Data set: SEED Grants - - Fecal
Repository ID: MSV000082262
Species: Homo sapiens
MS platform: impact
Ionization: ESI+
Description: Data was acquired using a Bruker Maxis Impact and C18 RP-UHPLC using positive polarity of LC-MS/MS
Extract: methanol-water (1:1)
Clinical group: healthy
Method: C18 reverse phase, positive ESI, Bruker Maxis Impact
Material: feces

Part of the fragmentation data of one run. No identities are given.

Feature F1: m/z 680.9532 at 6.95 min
m/z       int
89.0627   57
121.0687  31
133.0908  100
144.0824  46
165.0969  23
166.0969  39
177.1192  63
247.2153  77
291.2426  56
365.1494  51
407.2192  38
451.2455  43
495.2737  29
677.4660  31

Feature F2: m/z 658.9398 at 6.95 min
m/z       int
89.0630   60
121.0690  35
133.0904  100
144.0826  46
147.0860  22
166.0969  34
177.1188  61
188.1101  21
221.1471  23
247.2152  72
291.2430  54
407.2184  42
451.2461  49
495.2736  31

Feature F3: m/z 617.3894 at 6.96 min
m/z       int
89.0621   2
121.0690  1
133.0904  3
144.0823  1
166.0964  1
177.1182  2
247.2142  3
291.2416  1
407.2158  1
451.2452  2
614.3802  9
614.8821  6
615.3848  3
617.3893  100

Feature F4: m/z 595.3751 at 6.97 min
m/z       int
89.0623   2
121.0682  1
133.0900  3
144.0818  1
177.1178  1
247.2137  3
291.2419  1
407.2184  1
451.2442  2
495.2708  1
592.3660  9
592.8681  6
593.3689  3
595.3751  100

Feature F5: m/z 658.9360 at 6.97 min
m/z       int
89.0624   48
121.0685  35
133.0904  100
144.0817  44
147.0856  24
165.0963  24
166.0955  38
177.1181  53
188.1102  23
247.2141  78
291.2419  51
407.2175  39
451.2444  36
495.2727  29

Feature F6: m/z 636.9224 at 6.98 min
m/z       int
89.0625   68
121.0687  44
133.0901  100
144.0824  43
147.0854  24
166.0963  35
177.1183  54
247.2139  89
291.2421  55
407.2168  39
451.2449  49
495.2702  34
633.4370  57
634.4396  37

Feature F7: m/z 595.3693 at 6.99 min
m/z       int
89.0613   2
121.0671  1
133.0891  3
144.0801  1
177.1167  1
247.2116  2
291.2389  1
407.2126  1
451.2408  1
495.2671  1
592.3607  8
592.8630  5
593.3632  3
595.3698  100

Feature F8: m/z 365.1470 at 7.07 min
m/z       int
85.1028   3
89.0648   3
105.0368  6
161.1386  5
163.0359  3
207.0590  3
215.0301  3
243.1069  11
327.1963  5
353.2130  4
362.7491  4
363.2258  4
363.2591  5
365.1485  100

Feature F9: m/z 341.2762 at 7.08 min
m/z       int
81.0718   2
95.0888   1
105.0366  29
109.1054  1
121.1055  1
163.0800  27
164.0841  1
215.0326  1
251.0881  2
277.1037  1
321.1358  1
339.1198  1
339.2325  2
341.2763  100

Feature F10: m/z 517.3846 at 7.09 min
m/z       int
89.0628   1
133.0901  1
177.1186  1
449.2695  1
515.3263  1
515.3776  1
517.3860  100

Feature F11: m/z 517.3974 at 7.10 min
m/z       int
89.0642   1
133.0927  1
177.1225  1
251.0440  1
251.0917  1
515.3463  2
517.3989  100

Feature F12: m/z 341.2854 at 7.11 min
m/z       int
81.0741   1
93.0753   1
105.0389  34
109.1076  2
163.0850  31
164.0878  3
207.0670  2
215.0384  2
251.0936  4
255.1059  2
273.1161  2
322.2327  2
339.2396  6
341.2854  100

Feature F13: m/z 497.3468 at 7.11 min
m/z       int
89.0642   3
98.9899   3
133.0931  3
155.0190  10
177.1225  2
241.2297  3
251.0951  1
449.2785  1
479.3907  1
494.3377  10
494.8402  10
495.3284  5
495.8442  1
497.3468  100

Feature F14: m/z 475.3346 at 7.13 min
m/z       int
472.3240  5
472.8284  4
473.3725  100
475.3344  35

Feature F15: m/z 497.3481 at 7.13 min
m/z       int
89.0642   2
98.9893   3
133.0934  3
155.0193  6
177.1229  1
241.2290  2
251.0947  1
277.1097  1
319.1550  1
479.3935  1
494.3405  10
494.8406  7
495.3418  5
497.3490  100

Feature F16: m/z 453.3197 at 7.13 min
m/z       int
89.0656   3
133.0952  3
177.1209  1
207.0642  2
233.0851  2
241.2303  2
251.0973  3
277.1118  3
321.1396  1
371.2329  2
450.3111  24
450.8134  17
451.3165  8
453.3201  100

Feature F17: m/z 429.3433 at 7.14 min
m/z       int
161.1427  2
251.0936  1
253.2104  4
254.2156  1
271.2213  13
272.2251  3
277.1119  1
339.2414  1
340.2474  1
355.2823  1
357.2519  2
406.2805  1
413.3296  3
429.3437  100

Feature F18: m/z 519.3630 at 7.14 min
m/z       int
89.0647   2
133.0934  2
516.3538  9
516.8551  6
517.4006  70
519.3630  100

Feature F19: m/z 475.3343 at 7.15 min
m/z       int
89.0635   2
133.0945  2
165.1018  2
472.3262  14
472.8278  12
473.3722  100
475.3340  85

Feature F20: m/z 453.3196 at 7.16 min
m/z       int
89.0653   3
133.0939  3
207.0661  2
233.0828  2
241.2321  2
251.0938  3
275.1270  2
277.1140  2
428.2996  2
450.3110  24
450.8119  17
451.3170  7
451.8166  1
453.3207  100

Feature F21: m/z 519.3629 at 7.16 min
m/z       int
89.0648   2
133.0939  3
144.0849  1
177.1228  2
516.3543  9
516.8555  6
517.4010  49
519.3627  100

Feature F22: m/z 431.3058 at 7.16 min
m/z       int
161.1413  3
251.0958  3
253.2100  7
271.2217  22
272.2247  5
277.1116  3
413.3297  3
428.2974  16
428.7990  16
429.3431  100
431.3052  26

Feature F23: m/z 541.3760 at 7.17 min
m/z       int
89.0654   2
133.0940  3
144.0848  1
166.1009  1
177.1229  1
241.2301  1
251.0956  1
479.3885  1
497.4078  1
538.3685  9
538.8710  5
539.3696  4
539.6807  2
541.3774  100

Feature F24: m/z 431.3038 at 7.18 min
m/z       int
161.1424  7
201.1738  3
251.0926  5
253.2095  12
254.2116  3
271.2206  38
272.2229  7
273.2357  2
277.1136  3
413.3281  6
428.2951  24
428.7955  23
429.3415  100
431.3035  44

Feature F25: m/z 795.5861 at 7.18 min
m/z       int
793.5678  2
795.5864  100

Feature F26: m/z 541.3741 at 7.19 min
m/z       int
89.0647   2
133.0931  2
144.0865  1
166.0981  1
177.1228  1
221.1510  1
241.2292  1
289.1755  1
333.2044  1
538.3668  8
538.8674  6
539.3671  3
539.6758  1
541.3753  100

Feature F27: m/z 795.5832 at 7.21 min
m/z       int
793.5682  1
795.5831  100

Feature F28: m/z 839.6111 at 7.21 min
m/z       int
837.5959  1
839.6114  100

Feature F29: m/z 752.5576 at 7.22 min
m/z       int
749.5385  3
752.5585  100

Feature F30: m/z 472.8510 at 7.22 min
m/z       int
89.0639   61
133.0930  100
144.0848  33
177.1217  51
207.0657  37
233.0845  36
251.0954  82
261.1240  26
277.1080  43
333.2041  25
375.2169  22
450.3118  54
451.3112  20
470.3117  33

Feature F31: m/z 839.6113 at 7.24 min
m/z       int
837.5943  1
839.6114  100

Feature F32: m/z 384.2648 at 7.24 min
m/z       int
161.0721  5
181.0481  4
189.0536  4
205.1026  4
207.0651  12
225.0752  3
233.0816  13
251.0929  15
277.1114  13
321.1372  6
362.2518  13
362.7526  5
365.1656  4
384.2650  100

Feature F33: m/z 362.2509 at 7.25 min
m/z       int
105.0390  4
161.0732  9
163.0363  5
181.0487  5
207.0644  17
225.0775  4
233.0799  10
249.1302  4
251.0945  24
277.1097  17
321.1398  9
340.2373  12
340.7400  4
362.2510  100

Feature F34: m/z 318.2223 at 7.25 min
m/z       int
105.0390  9
149.0680  17
150.0706  9
161.0738  14
163.0352  12
181.0476  9
183.0894  10
189.0537  9
207.0651  30
233.0814  20
251.0932  41
277.1106  29
296.2074  15
318.2228  100

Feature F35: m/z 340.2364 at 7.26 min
m/z       int
105.0385  14
161.0743  7
163.0376  8
163.0844  13
181.0481  7
189.0550  8
205.1019  6
207.0649  14
233.0821  13
251.0931  27
277.1102  17
318.2212  15
321.1389  10
340.2360  100

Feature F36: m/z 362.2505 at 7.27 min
m/z       int
161.0731  7
163.0369  6
181.0487  5
183.0883  4
189.0552  5
207.0639  17
227.1165  6
233.0824  14
251.0926  22
271.1421  5
277.1111  17
321.1396  8
340.2350  15
362.2509  100

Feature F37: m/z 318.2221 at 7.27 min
m/z       int
149.0679  16
161.0728  11
163.0357  18
183.0891  12
189.0527  15
205.1009  11
207.0646  31
225.0758  11
227.1143  9
233.0808  25
251.0930  48
277.1096  24
296.2044  11
318.2218  100

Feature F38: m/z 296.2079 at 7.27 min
m/z       int
145.0236  9
161.0738  28
163.0373  25
181.0464  20
183.0882  19
189.0525  14
205.1013  18
207.0643  41
225.0746  9
233.0811  30
251.0929  54
274.1939  10
277.1104  33
296.2074  100

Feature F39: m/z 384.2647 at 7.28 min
m/z       int
161.0723  3
163.0367  4
181.0479  5
183.0863  5
207.0644  12
233.0818  9
251.0935  18
252.1820  3
277.1119  17
321.1376  6
362.2510  15
362.7491  4
365.1689  5
384.2651  100

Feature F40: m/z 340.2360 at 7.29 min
m/z       int
105.0386  15
161.0744  8
163.0353  8
163.0832  15
183.0875  6
205.1025  7
207.0647  17
233.0813  12
249.1325  6
251.0930  28
277.1107  17
318.2246  16
321.1383  9
340.2369  100

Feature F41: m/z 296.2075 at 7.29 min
m/z       int
139.0571  9
145.0242  12
161.0730  25
163.0359  21
181.0475  20
183.0873  24
189.0544  15
205.1017  21
207.0644  45
225.0754  11
233.0822  30
251.0931  58
277.1085  37
296.2081  100

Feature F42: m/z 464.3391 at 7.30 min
m/z       int
71.0891   18
85.1044   18
89.0645   100
133.0921  94
165.1000  65
177.1212  33
251.0949  17
252.1808  17
289.1759  22
333.2074  19
389.2757  17
415.2895  19
439.2847  17
461.3083  18

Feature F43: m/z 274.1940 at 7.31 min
m/z       int
119.0085  23
137.0191  15
139.0595  23
148.0658  22
161.0733  70
163.0370  50
181.0473  44
183.0875  60
189.0522  53
207.0648  100
225.0748  23
233.0803  57
251.0932  99
274.1923  98

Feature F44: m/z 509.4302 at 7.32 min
m/z       int
71.0893   13
85.1059   17
89.0641   83
133.0930  100
177.1211  47
251.0931  21
274.1967  17
296.2107  13
333.2047  15
340.2329  15
475.3318  20
483.3167  18
483.8150  13
507.3542  32

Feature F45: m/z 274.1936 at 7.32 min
m/z       int
119.0081  18
126.0508  18
139.0590  28
145.0246  26
161.0722  64
163.0361  57
181.0487  50
183.0893  47
189.0521  32
207.0650  100
225.0764  26
233.0820  43
251.0940  99
274.1936  100

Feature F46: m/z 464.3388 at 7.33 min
m/z       int
85.1050   21
89.0641   100
133.0928  84
165.0998  74
177.1216  36
207.0648  14
251.0945  18
252.1811  19
289.1760  14
296.2086  22
333.2034  14
415.2939  16
433.3064  15
439.2818  19

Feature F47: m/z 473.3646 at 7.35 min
m/z       int
89.0645   1
133.0927  2
177.1233  1
207.0653  1
233.0807  1
251.0955  2
277.1095  1
289.1760  1
333.2064  1
345.2503  1
450.3090  1
450.8080  1
471.3453  1
473.3687  100

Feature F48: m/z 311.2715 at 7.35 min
m/z       int
81.0771   5
97.1085   6
105.0386  40
149.0674  55
161.0707  6
311.2715  100

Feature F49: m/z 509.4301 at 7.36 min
m/z       int
71.0884   12
85.1054   19
89.0643   95
133.0923  100
134.0952  11
177.1213  34
251.0948  14
274.1949  22
296.2087  13
318.2223  12
340.2352  14
475.3342  12
483.3121  16
507.3570  20

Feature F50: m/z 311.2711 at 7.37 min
m/z       int
95.0903   6
105.0385  24
149.0671  59
311.2710  100

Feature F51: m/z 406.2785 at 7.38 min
m/z       int
89.0638   3
161.0746  4
163.0363  4
181.0500  3
183.0880  3
207.0629  7
233.0828  7
251.0924  14
252.1823  3
277.1098  10
321.1383  6
384.2641  8
384.7674  4
406.2790  100

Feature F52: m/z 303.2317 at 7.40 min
m/z       int
71.0161   36
89.0277   100
99.0094   5
128.9920  8
145.0932  21
149.0561  6
163.0363  7
251.0954  7

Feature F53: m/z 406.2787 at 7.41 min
m/z       int
161.0735  6
163.0370  3
189.0560  4
207.0636  8
233.0811  6
251.0939  13
252.1788  7
277.1097  9
303.1248  3
315.1752  4
321.1395  7
384.2632  11
384.7681  5
406.2795  100

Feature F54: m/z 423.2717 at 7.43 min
m/z       int
134.9911  12
153.0027  43
162.9876  34
180.9991  100
182.0023  6
199.0106  15
237.0647  4

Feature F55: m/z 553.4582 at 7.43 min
m/z       int
71.0890   4
85.1052   5
89.0644   31
133.0929  41
177.1216  12
183.2209  4
277.1086  3
296.2082  5
318.2232  11
340.2366  100
340.7390  33
341.2402  8
504.3512  4
551.3627  6

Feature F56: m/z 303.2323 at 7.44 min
m/z       int
71.0163   26
89.0062   5
89.0274   100
99.0117   7
117.0215  5
145.0288  4
145.0923  21
179.0137  5
201.1552  4
207.0654  7
225.0814  4
228.9922  7
251.0937  7
274.6992  5

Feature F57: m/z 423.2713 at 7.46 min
m/z       int
134.9908  11
153.0024  45
162.9874  34
180.9989  100
182.0025  4
199.0102  14
237.0647  5

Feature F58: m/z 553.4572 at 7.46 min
m/z       int
85.1049   9
89.0637   57
133.0921  64
177.1208  28
183.2205  6
296.2110  9
296.7116  6
318.2216  9
318.7253  6
340.2361  100
340.7375  29
341.2379  8
504.3519  9
550.3885  7

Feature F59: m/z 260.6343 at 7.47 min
m/z       int
118.9260  11
136.9381  11
154.9487  15
163.0361  8
172.9599  14
174.9565  31
192.9671  35
208.9642  10
210.9791  74
226.9731  16
228.9901  100
244.9870  11
246.9963  12
257.0596  16

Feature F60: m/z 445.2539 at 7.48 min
m/z       int
179.0768  3
259.0471  3
315.1124  4
333.1239  2
389.1890  5
443.3559  100
445.2542  11

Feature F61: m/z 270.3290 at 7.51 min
m/z       int
154.9476  13
161.0734  13
172.9620  15
174.9557  22
192.9675  49
207.0635  14
210.9787  77
226.9771  25
228.9901  100
244.9857  17
247.0030  14
257.0595  35
267.0434  15
270.3290  42

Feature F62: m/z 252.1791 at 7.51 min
m/z       int
100.9960  29
119.0077  28
126.0510  26
139.0582  57
145.0247  36
148.0646  20
161.0722  80
163.0356  89
181.0478  75
189.0524  37
207.0636  100
228.9869  24
233.0808  51
252.1790  32

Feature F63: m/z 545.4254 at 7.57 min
m/z       int
337.1212  1
487.3848  1
503.3474  1
543.4131  3
545.4261  100

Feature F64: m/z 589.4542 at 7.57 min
m/z       int
531.4141  1
547.3748  1
587.4375  2
589.4545  100

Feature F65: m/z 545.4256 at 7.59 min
m/z       int
337.1234  1
487.3850  1
503.3467  1
543.4108  3
545.4260  100

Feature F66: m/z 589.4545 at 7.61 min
m/z       int
547.3755  1
551.3578  1
587.4381  3
589.4544  100

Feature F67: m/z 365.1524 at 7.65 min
m/z       int
163.0349  6
177.0186  6
189.0527  8
207.0645  8
243.1105  10
251.0906  10
277.1091  12
294.2951  16
335.2060  4
340.7363  5
362.2476  7
362.7478  17
363.2493  10
365.1531  100

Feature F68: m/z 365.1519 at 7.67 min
m/z       int
105.0386  9
142.9483  4
207.0653  6
243.1067  6
251.0921  6
294.2928  8
295.2946  6
317.1936  5
347.1885  4
362.2460  5
363.2704  5
365.1521  100

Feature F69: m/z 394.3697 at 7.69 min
m/z       int
89.0620   94
93.0717   22
133.0928  100
151.1012  63
195.1324  85
285.1923  25
303.1999  62
391.2734  27
391.7722  37

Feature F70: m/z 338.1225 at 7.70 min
m/z       int
95.0935   13
163.0361  13
207.0599  23
251.0866  22
318.2228  12
336.1961  12
338.1194  100

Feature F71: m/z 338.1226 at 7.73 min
m/z       int
95.0894   16
98.9796   31
116.9919  36
131.0891  16
159.0035  37
159.1268  29
177.0165  33
187.1647  12
336.2052  14
338.1231  100

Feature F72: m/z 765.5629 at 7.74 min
m/z       int
337.1194  1
449.2695  1
763.5399  1
765.5651  100

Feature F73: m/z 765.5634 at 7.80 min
m/z       int
133.0925  1
337.1194  3
338.1220  1
449.2696  1
451.2046  1
451.2844  16
452.2861  3
453.2961  1
762.5367  2
763.4908  2
763.5397  2
765.5637  100

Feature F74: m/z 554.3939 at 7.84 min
m/z       int
89.0629   1
117.0954  2
119.0886  1
131.0765  1
133.0908  1
177.1197  1
389.2673  1
551.3098  1
551.3881  3
551.8901  1
552.3765  2
552.8747  1
554.3953  100

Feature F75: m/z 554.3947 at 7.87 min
m/z       int
117.0952  1
133.0913  1
551.2979  1
551.3895  3
551.8918  1
552.3878  1
554.3951  100

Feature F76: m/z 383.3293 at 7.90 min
m/z       int
159.0151  4
383.3287  100

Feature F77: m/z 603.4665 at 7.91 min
m/z       int
261.1182  2
305.1791  1
337.1161  1
365.1511  11
366.1546  2
565.3751  1
600.4103  1
600.4531  2
601.3973  7
601.4481  6
601.9041  4
603.4659  100

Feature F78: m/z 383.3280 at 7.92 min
m/z       int
381.1530  4
383.3281  100

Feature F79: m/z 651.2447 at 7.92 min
m/z       int
337.1180  100
338.1209  21
647.4867  4
648.4913  12
649.4581  7

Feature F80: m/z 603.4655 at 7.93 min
m/z       int
261.1193  5
337.1116  1
365.1492  13
366.1549  3
411.3731  1
565.3743  2
567.2963  2
594.3978  1
599.9194  1
600.4337  3
601.3950  13
601.4408  8
601.8959  6
603.4636  100

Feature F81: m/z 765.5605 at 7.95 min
m/z       int
337.1190  2
449.2352  1
449.3210  15
450.3237  4
451.3232  1
762.4974  1
763.4438  1
763.5095  2
765.5619  100

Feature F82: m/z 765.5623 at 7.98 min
m/z       int
337.1218  1
449.3195  11
450.3245  4
451.3249  1
762.5192  1
763.4977  1
763.5430  1
765.5618  100

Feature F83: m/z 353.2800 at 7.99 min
m/z       int
159.0021  21
179.0018  11
351.2285  100
353.2830  17

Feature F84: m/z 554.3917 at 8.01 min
m/z       int
261.1096  3
501.3959  4
515.3499  4
550.3929  3
551.4041  62
552.3555  6
552.4085  10
554.3914  100

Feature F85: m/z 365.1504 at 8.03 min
m/z       int
105.0392  3
163.0820  4
243.1100  11
244.1080  2
337.2152  3
363.3870  3
365.1499  100

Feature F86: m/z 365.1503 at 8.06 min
m/z       int
163.0802  4
243.1116  5
337.2200  3
338.2330  2
363.3889  2
365.1510  100

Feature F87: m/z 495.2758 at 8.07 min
m/z       int
89.0621   6
133.0905  10
177.1208  5
365.2065  25
383.1466  5
385.1645  10
393.2013  6
439.2127  21
440.2155  5
441.2256  34
442.2300  7
492.3525  10
493.3495  64
495.2749  100

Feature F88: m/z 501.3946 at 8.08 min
m/z       int
442.2362  1
498.2947  2
499.3005  1
499.3634  1
501.3947  100

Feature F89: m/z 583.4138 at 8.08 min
m/z       int
89.0632   1
117.0947  1
133.0911  2
177.1190  1
197.2319  1
267.1662  1
317.1859  1
371.2508  1
443.2650  1
580.4026  1
580.8985  1
581.3209  1
581.4106  1
583.4153  100

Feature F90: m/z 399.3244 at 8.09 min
m/z       int
163.0817  3
264.2761  4
337.1199  8
383.3456  3
397.3072  24
397.3468  5
399.3246  100

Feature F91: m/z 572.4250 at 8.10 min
m/z       int
117.0931  35
175.1418  15
261.1198  54
331.2257  18
337.1167  100
365.1498  48
389.2669  21
447.3088  12
569.3373  18
569.3866  48
569.4108  45
569.8958  21
570.4025  20
572.4295  11
